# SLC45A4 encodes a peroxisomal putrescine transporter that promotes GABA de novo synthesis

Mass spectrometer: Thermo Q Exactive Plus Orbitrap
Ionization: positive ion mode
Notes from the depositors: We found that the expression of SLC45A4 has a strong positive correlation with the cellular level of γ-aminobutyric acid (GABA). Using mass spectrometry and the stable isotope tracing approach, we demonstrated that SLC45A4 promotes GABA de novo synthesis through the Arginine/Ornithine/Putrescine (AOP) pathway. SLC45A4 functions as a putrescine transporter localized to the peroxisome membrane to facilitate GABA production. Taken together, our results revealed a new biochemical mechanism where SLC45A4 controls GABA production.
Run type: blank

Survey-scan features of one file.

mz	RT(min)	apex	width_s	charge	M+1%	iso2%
309.226	2.05	1.3e5	18	-	-	-
296.242	2.05	1.3e5	12	-	-	-
416.373	2.05	1.3e5	18	1	26	-
329.243	2.05	1.2e5	14	-	-	-
240.131	2.05	9.9e4	226	-	-	-
273.253	2.05	9.8e4	14	-	-	-
252.188	2.05	9.7e4	15	-	-	-
399.250	2.05	9.4e4	22	-	-	-
235.154	2.05	9.2e4	19	-	-	-
338.341	2.05	8.6e4	10	-	-	-
157.049	2.05	8.3e4	21	-	-	-
101.108	2.05	7.9e4	61	-	-	-
292.284	2.05	7.4e4	20	-	-	-
191.164	2.05	7.1e4	14	-	-	-
324.274	2.05	6.0e4	24	-	-	-
368.264	2.05	5.9e4	22	-	-	-
367.237	2.05	5.9e4	24	-	-	-
252.216	2.05	5.9e4	6	-	-	-
437.345	2.05	5.7e4	15	-	-	-
266.196	2.05	5.5e4	16	-	-	-
280.211	2.05	5.4e4	10	-	-	-
114.091	2.05	3.2e6	9	1	7	-
238.201	2.05	5.6e5	10	1	12	-
107.967	2.05	3.6e5	11	-	-	-
210.170	2.05	3.2e5	14	1	12	-
192.138	2.05	1.4e5	15	-	-	-
336.310	2.05	1.2e5	17	1	24	-
101.060	2.05	9.5e4	17	-	-	-
205.998	2.05	9.4e4	28	-	-	-
147.080	2.05	9.3e4	26	-	-	-
191.127	2.05	8.9e4	15	-	-	-
247.884	2.05	7.1e4	9	-	-	-
293.195	2.05	6.9e4	23	-	-	-
324.216	2.05	6.7e4	14	-	-	-
122.096	2.05	6.7e4	12	-	-	-
301.212	2.05	6.1e4	24	-	-	-
306.263	2.05	6.1e4	15	-	-	-
249.206	2.05	6.0e4	14	-	-	-
322.185	2.06	4.2e5	14	1	17	-
207.159	2.06	1.5e5	15	-	-	-
118.065	2.06	6.1e4	27	-	-	-
111.039	2.06	5.6e4	9	-	-	-
193.002	2.07	2.3e5	4	-	-	-
226.180	2.07	2.1e5	218	-	-	-
124.076	2.07	1.2e5	11	-	-	-
208.169	2.07	1.1e5	11	-	-	-
214.983	2.07	7.3e4	5	-	-	-
110.060	2.07	7.1e4	11	-	-	-
203.091	2.07	7.0e4	22	-	-	-
252.180	2.07	6.6e4	19	-	-	-
209.026	2.07	6.5e4	15	-	-	-
204.995	2.07	1.5e6	29	-	-	-
206.991	2.07	8.8e5	29	1	13	68
184.003	2.07	4.1e5	15	-	-	-
225.029	2.07	2.6e5	12	-	-	-
102.034	2.07	1.3e5	8	-	-	-
167.964	2.07	1.0e5	35	-	-	-
259.154	2.07	9.4e4	28	-	-	-
194.997	2.07	8.4e4	5	-	-	-
179.128	2.07	7.1e4	8	-	-	-
310.201	2.07	6.4e4	16	-	-	-
167.106	2.07	5.5e4	15	-	-	-
168.025	2.07	5.4e4	11	-	-	-
169.002	2.07	5.3e4	4	-	-	-
288.289	2.08	3.9e5	9	1	20	-
163.968	2.08	2.8e5	35	-	-	-
149.059	2.08	2.5e5	241	-	-	-
165.965	2.08	1.6e5	31	-	-	-
117.091	2.08	1.0e5	18	-	-	-
165.112	2.08	1.0e5	12	-	-	-
198.185	2.08	7.9e4	29	-	-	-
316.320	2.08	6.8e4	12	-	-	-
268.211	2.08	6.5e4	15	-	-	-
274.273	2.08	2.0e5	5	1	17	-
326.377	2.08	1.7e5	4	1	26	-
332.330	2.09	1.7e5	4	1	23	-
298.346	2.09	8.1e4	4	-	-	-
172.097	2.09	6.8e4	8	-	-	-
170.117	2.09	6.5e4	19	-	-	-
155.118	2.09	6.0e4	5	-	-	-
186.185	2.09	5.4e4	13	-	-	-
200.201	2.10	8.9e5	4	1	13	-
219.174	2.10	6.2e5	4	1	16	-
228.232	2.10	3.4e5	6	1	16	-
244.263	2.10	3.0e5	4	1	16	-
312.362	2.10	2.2e5	4	1	24	-
304.299	2.10	1.8e5	4	1	22	-
284.331	2.10	1.5e5	4	1	23	-
304.284	2.10	1.5e5	5	-	-	-
290.268	2.10	1.1e5	4	-	-	-
168.102	2.10	1.0e5	9	-	-	-
214.253	2.10	1.0e5	4	-	-	-
144.175	2.10	1.0e5	4	-	-	-
186.221	2.10	9.0e4	4	-	-	-
182.117	2.10	8.4e4	9	-	-	-
169.133	2.10	7.2e4	6	-	-	-
256.299	2.10	6.4e4	4	-	-	-
184.096	2.10	5.8e4	5	-	-	-
184.133	2.10	5.5e4	9	-	-	-
240.180	2.10	9.3e5	5	1	11	-
130.159	2.10	8.7e5	4	1	10	-
152.107	2.10	4.8e5	4	1	11	-
156.138	2.10	3.0e5	5	1	10	-
89.071	2.10	1.7e5	7	-	-	-
158.190	2.10	1.1e5	4	-	-	-
261.130	2.10	8.8e4	4	-	-	-
138.091	2.10	8.8e4	7	-	-	-
156.102	2.10	8.7e4	7	-	-	-
258.279	2.10	8.4e4	4	-	-	-
272.294	2.10	5.7e4	4	-	-	-
195.122	2.11	2.8e6	5	1	9	1
217.104	2.11	6.8e5	4	1	8	-
239.148	2.11	4.9e5	4	1	12	-
256.175	2.11	4.9e5	4	1	10	-
230.247	2.11	2.8e5	4	1	16	-
300.201	2.11	2.5e5	4	-	-	-
284.206	2.11	1.7e5	4	-	-	-
344.227	2.11	1.5e5	4	-	-	-
327.349	2.11	1.2e5	5	2	43	-
174.149	2.11	1.2e5	5	-	-	-
112.112	2.11	8.3e4	6	-	-	-
388.253	2.11	7.5e4	5	-	-	-
212.149	2.11	5.4e5	5	1	8	-
224.979	2.11	1.8e5	218	-	-	-
133.086	2.12	8.7e4	7	-	-	-
196.154	2.13	8.1e5	6	1	10	-
173.078	2.13	8.1e5	7	1	7	-
89.060	2.13	1.0e5	9	-	-	-
168.123	2.14	6.9e5	7	1	6	-
151.096	2.14	1.4e6	7	1	7	-
166.667	2.17	7.5e4	17	-	-	-
302.973	2.17	6.8e4	25	-	-	-
129.052	2.17	5.5e4	8	-	-	-
296.956	2.19	6.8e4	51	-	-	-
364.016	2.21	6.5e4	133	-	-	-
263.984	2.22	5.8e4	27	-	-	-
146.165	2.22	1.3e6	62	1	9	-
247.003	2.22	1.7e5	45	-	-	-
420.970	2.22	1.6e5	43	-	-	-
322.989	2.22	1.0e5	170	-	-	-
344.984	2.22	1.0e5	26	-	-	-
315.963	2.23	6.1e4	168	-	-	-
129.139	2.23	7.8e4	49	-	-	-
200.034	2.24	6.0e4	23	-	-	-
181.982	2.25	6.5e4	29	-	-	-
188.175	2.26	5.6e4	43	-	-	-
404.992	2.27	5.4e4	32	-	-	-
455.979	2.28	6.4e4	134	-	-	-
339.017	2.28	2.8e5	165	1	13	-
379.993	2.28	1.5e5	62	-	-	-
176.996	2.29	6.8e4	172	-	-	-
241.049	2.31	1.2e6	175	-	-	-
338.967	2.34	4.3e5	67	-	-	-
175.001	2.34	1.7e5	175	-	-	-
297.990	2.35	6.1e5	171	-	-	-
158.996	2.35	1.2e5	172	-	-	-
256.964	2.35	1.1e5	148	-	-	-
496.956	2.35	9.1e4	61	-	-	-
382.968	2.35	5.8e4	67	-	-	-
200.023	2.37	2.2e6	175	-	-	-
218.033	2.50	2.3e5	172	-	-	-
242.052	2.50	1.2e5	170	-	-	-
204.016	2.56	6.0e4	172	-	-	-
254.996	2.57	6.3e4	174	-	-	-
201.026	2.61	1.5e5	173	-	-	-
297.006	2.65	1.0e5	177	-	-	-
299.970	2.67	1.3e5	175	-	-	-
136.062	2.68	1.5e5	13	-	-	-
341.941	2.78	5.6e4	65	-	-	-
177.007	2.86	5.4e4	169	-	-	-
554.904	2.93	7.8e4	9	-	-	-
114.066	2.99	7.6e4	10	-	-	-
213.970	3.07	6.7e4	177	-	-	-
197.960	3.19	1.2e5	12	-	-	-
298.994	3.21	6.4e4	130	-	-	-
238.937	3.24	5.8e4	11	-	-	-
554.904	3.35	8.8e4	5	-	-	-
255.980	3.67	1.6e5	178	-	-	-
282.013	3.68	1.1e5	172	-	-	-
554.904	3.70	8.6e4	5	-	-	-
142.035	3.71	1.5e5	181	-	-	-
200.034	3.71	7.9e4	189	-	-	-
202.056	3.77	6.9e4	169	-	-	-
184.045	3.79	2.5e5	176	-	-	-
225.072	3.80	2.1e5	177	-	-	-
281.029	3.81	1.2e5	176	-	-	-
323.039	3.87	1.3e5	173	-	-	-
239.018	3.87	1.2e5	179	-	-	-
340.996	3.87	9.9e4	173	-	-	-
240.002	3.88	6.0e4	171	-	-	-
167.055	3.90	5.5e4	184	-	-	-
554.905	4.59	1.4e5	2	-	-	-
238.943	4.59	8.6e4	183	-	-	-
554.904	4.90	8.6e4	3	-	-	-
139.050	5.03	7.3e4	22	-	-	-
279.969	5.07	5.4e4	168	-	-	-
118.086	5.16	6.9e5	10	1	5	-
88.076	5.23	1.4e6	135	-	-	-
256.154	5.23	8.0e4	219	-	-	-
432.387	5.24	5.8e4	29	-	-	-
107.967	5.25	1.5e5	23	-	-	-
89.079	5.25	7.3e4	130	-	-	-
431.383	5.26	2.1e5	61	-	-	-
115.087	5.26	8.5e4	28	-	-	-
273.253	5.27	8.0e4	29	-	-	-
166.086	5.27	5.5e4	284	-	-	-
162.907	5.28	1.3e5	20	-	-	-
244.190	5.28	1.3e5	220	-	-	-
118.123	5.29	5.1e5	115	-	-	-
193.002	5.29	9.3e4	9	-	-	-
86.097	5.33	1.6e5	12	-	-	-
88.113	5.33	1.5e5	59	-	-	-
401.206	5.33	1.2e5	11	-	-	-
286.248	5.33	5.6e4	11	-	-	-
445.383	5.33	5.4e4	9	-	-	-
302.243	5.33	8.2e4	7	-	-	-
128.953	5.33	7.9e4	22	-	-	-
419.274	5.34	4.7e5	8	1	22	-
180.109	5.34	9.8e4	4	-	-	-
117.114	5.34	8.2e4	5	-	-	-
335.181	5.34	6.2e4	10	-	-	-
444.379	5.35	1.9e5	10	-	-	-
104.107	5.45	4.5e5	5	1	6	-
247.166	5.47	2.4e5	127	-	-	-
101.071	5.52	1.5e5	29	-	-	-
90.092	5.53	1.4e5	101	-	-	-
178.122	5.56	6.8e4	137	-	-	-
134.117	5.59	1.4e5	105	-	-	-
139.988	5.59	1.2e5	99	-	-	-
202.000	5.60	6.8e4	90	-	-	-
315.963	5.60	5.6e4	65	-	-	-
199.001	5.62	2.8e6	102	-	-	-
126.022	5.69	7.9e4	100	-	-	-
167.169	5.71	5.4e4	97	-	-	-
265.177	5.74	6.5e4	96	-	-	-
200.996	5.78	1.1e6	103	-	-	-
256.964	5.78	1.3e5	102	-	-	-
323.039	5.78	2.4e5	99	-	-	-
202.994	5.78	1.6e5	100	-	-	-
158.972	5.78	7.8e4	102	-	-	-
166.054	5.80	2.4e5	110	-	-	-
176.996	5.80	1.2e5	98	-	-	-
307.062	5.82	6.5e4	95	-	-	-
165.965	5.84	7.6e4	99	-	-	-
175.001	5.86	3.0e5	98	-	-	-
166.052	5.87	7.7e5	107	-	-	-
200.004	5.87	1.9e5	102	-	-	-
204.995	5.88	6.0e5	101	-	-	-
124.024	5.89	5.4e5	104	-	-	-
157.974	5.89	2.0e5	102	-	-	-
282.013	5.90	2.2e5	99	-	-	-
183.061	5.90	1.9e5	101	-	-	-
159.970	5.90	8.3e4	100	-	-	-
208.990	5.92	2.2e5	100	-	-	-
136.103	5.92	6.3e4	9	-	-	-
165.051	5.93	7.2e6	106	-	-	-
199.999	5.95	6.4e5	104	-	-	-
206.991	5.96	3.2e5	101	-	-	-
239.106	5.98	7.9e4	13	-	-	-
163.968	5.99	1.4e5	99	-	-	-
106.087	6.02	3.5e5	14	-	-	-
115.118	6.04	1.4e5	99	-	-	-
226.073	6.05	8.2e4	95	-	-	-
196.952	6.19	5.4e4	10	-	-	-
237.978	6.20	6.1e4	24	-	-	-
167.055	6.27	1.0e5	104	-	-	-
100.087	6.27	8.4e4	106	-	-	-
180.995	6.31	5.3e4	94	-	-	-
166.667	6.34	2.3e5	100	-	-	-
227.069	6.44	1.2e5	100	-	-	-
265.051	6.45	6.5e4	94	-	-	-
167.048	6.48	1.0e6	106	-	-	-
114.128	6.48	8.6e4	99	-	-	-
223.041	6.50	5.5e4	97	-	-	-
266.955	6.50	6.9e4	134	-	-	-
185.045	6.54	1.2e5	98	-	-	-
222.112	6.61	5.9e4	92	-	-	-
203.223	6.62	8.8e4	99	-	-	-
322.005	6.63	6.0e4	120	-	-	-
146.165	6.64	2.5e6	102	-	-	-
247.003	6.64	1.8e5	24	-	-	-
128.953	6.64	5.3e4	18	-	-	-
206.027	6.64	2.8e5	112	-	-	-
322.989	6.64	1.7e5	106	1	17	-
129.139	6.66	1.3e5	98	-	-	-
280.979	6.70	5.6e4	118	-	-	-
364.016	6.72	1.2e5	106	-	-	-
147.168	6.74	1.9e5	101	-	-	-
146.117	6.76	2.9e5	111	-	-	-
142.035	6.81	2.9e5	106	-	-	-
480.978	6.86	1.1e5	99	-	-	-
125.025	6.86	7.2e4	102	-	-	-
206.077	6.90	3.7e5	104	-	-	-
208.075	6.93	6.3e4	103	-	-	-
202.056	6.93	2.4e5	100	-	-	-
197.992	6.98	8.9e4	108	-	-	-
168.052	6.98	8.0e4	102	-	-	-
211.012	6.99	9.0e4	99	-	-	-
219.017	6.99	8.2e4	92	-	-	-
283.008	6.99	6.4e4	105	-	-	-
218.033	7.00	4.6e5	101	-	-	-
245.042	7.00	6.3e4	99	-	-	-
342.975	7.02	6.2e4	23	-	-	-
339.017	7.02	3.2e5	103	-	-	-
281.029	7.02	2.8e5	101	-	-	-
154.005	7.02	1.3e5	107	-	-	-
325.019	7.02	1.1e5	99	1	20	-
301.949	7.02	5.7e4	29	-	-	-
397.991	7.02	5.3e4	88	-	-	-
241.049	7.03	2.4e6	101	1	9	-
260.044	7.03	2.2e5	94	-	-	-
239.018	7.04	1.9e5	112	-	-	-
496.956	7.04	1.2e5	40	-	-	-
222.055	7.04	1.1e6	107	1	9	-
185.021	7.04	4.5e5	106	1	7	-
177.007	7.04	1.2e5	101	-	-	-
139.018	7.04	9.4e4	20	-	-	-
159.015	7.04	5.8e4	103	-	-	-
181.028	7.05	1.9e7	108	1	7	1
184.045	7.05	1.0e6	99	-	-	-
297.990	7.05	7.8e5	101	-	-	-
225.072	7.05	7.3e5	100	-	-	-
199.039	7.05	3.5e5	103	-	-	-
299.970	7.05	2.4e5	102	-	-	-
72.081	7.05	2.2e5	68	-	-	-
297.006	7.05	1.5e5	106	-	-	-
204.016	7.05	1.2e5	97	-	-	-
92.071	7.05	9.4e4	125	-	-	-
358.011	7.05	6.9e4	28	-	-	-
141.998	7.05	5.9e4	103	-	-	-
326.998	7.05	5.7e4	95	-	-	-
255.980	7.05	2.5e5	106	-	-	-
340.996	7.05	1.6e5	104	-	-	-
97.992	7.05	7.6e4	101	-	-	-
398.975	7.05	5.8e4	14	-	-	-
140.002	7.07	7.9e6	106	1	4	-
200.023	7.07	5.3e6	101	1	6	1
158.012	7.07	1.2e6	111	-	-	-
98.976	7.07	6.7e5	105	-	-	-
89.108	7.07	4.1e5	59	-	-	-
143.995	7.07	1.7e5	104	-	-	-
186.043	7.07	1.6e5	97	-	-	-
240.002	7.07	1.4e5	99	-	-	-
440.002	7.07	1.4e5	97	-	-	-
183.032	7.07	8.0e4	104	-	-	-
457.959	7.07	6.0e4	20	-	-	-
116.986	7.07	5.9e4	103	-	-	-
158.996	7.07	3.0e5	99	-	-	-
455.979	7.07	1.1e5	21	-	-	-
414.953	7.07	7.2e4	15	-	-	-
214.953	7.07	5.5e4	22	-	-	-
194.117	7.08	1.0e5	208	-	-	-
112.979	7.08	6.6e4	104	-	-	-
298.994	7.08	6.6e4	30	-	-	-
182.026	7.09	1.4e5	106	-	-	-
96.045	7.12	6.4e4	792	-	-	-
389.214	7.15	6.2e4	65	-	-	-
279.919	7.22	1.4e5	121	-	-	-
388.211	7.24	2.3e5	145	-	-	-
407.283	7.24	1.9e5	142	-	-	-
416.373	7.24	8.3e4	102	-	-	-
273.253	7.24	5.7e4	40	-	-	-
284.185	7.25	2.1e5	151	1	17	-
406.279	7.29	8.8e5	140	-	-	-
282.932	7.30	1.4e5	112	-	-	-
431.383	7.31	1.8e5	43	-	-	-
436.341	7.31	1.4e5	43	-	-	-
125.071	7.31	7.2e4	805	-	-	-
162.907	7.36	9.6e4	63	-	-	-
128.953	7.43	9.6e4	73	-	-	-
338.341	7.49	5.4e4	42	-	-	-
420.278	7.84	7.8e4	104	-	-	-
147.076	7.84	5.8e4	16	-	-	-
444.379	7.86	1.2e5	109	-	-	-
419.274	7.96	3.6e5	104	-	-	-
238.943	8.12	5.8e4	79	-	-	-
401.206	8.26	1.1e5	105	-	-	-
190.182	8.47	8.5e4	62	-	-	-
188.175	8.48	2.0e7	80	1	9	-
189.173	8.48	1.9e5	72	-	-	-
340.996	8.58	1.4e5	63	-	-	-
339.017	8.59	1.9e5	66	-	-	-
282.013	8.59	6.4e4	38	-	-	-
342.975	8.62	6.1e4	48	-	-	-
255.980	8.63	2.3e5	67	-	-	-
213.969	8.63	8.0e4	74	-	-	-
201.026	8.65	2.2e5	65	-	-	-
440.002	8.65	7.4e4	34	-	-	-
301.949	8.65	6.1e4	65	-	-	-
297.990	8.66	4.8e5	61	-	-	-
299.970	8.66	2.0e5	66	-	-	-
256.964	8.66	8.8e4	63	-	-	-
455.979	8.67	9.4e4	37	-	-	-
166.667	8.68	8.2e4	56	-	-	-
115.118	8.68	5.3e4	57	-	-	-
414.953	8.69	5.8e4	37	-	-	-
254.996	8.71	5.8e4	89	-	-	-
241.049	8.74	1.4e6	66	-	-	-
480.978	8.79	8.4e4	59	-	-	-
133.133	8.83	7.1e4	191	-	-	-
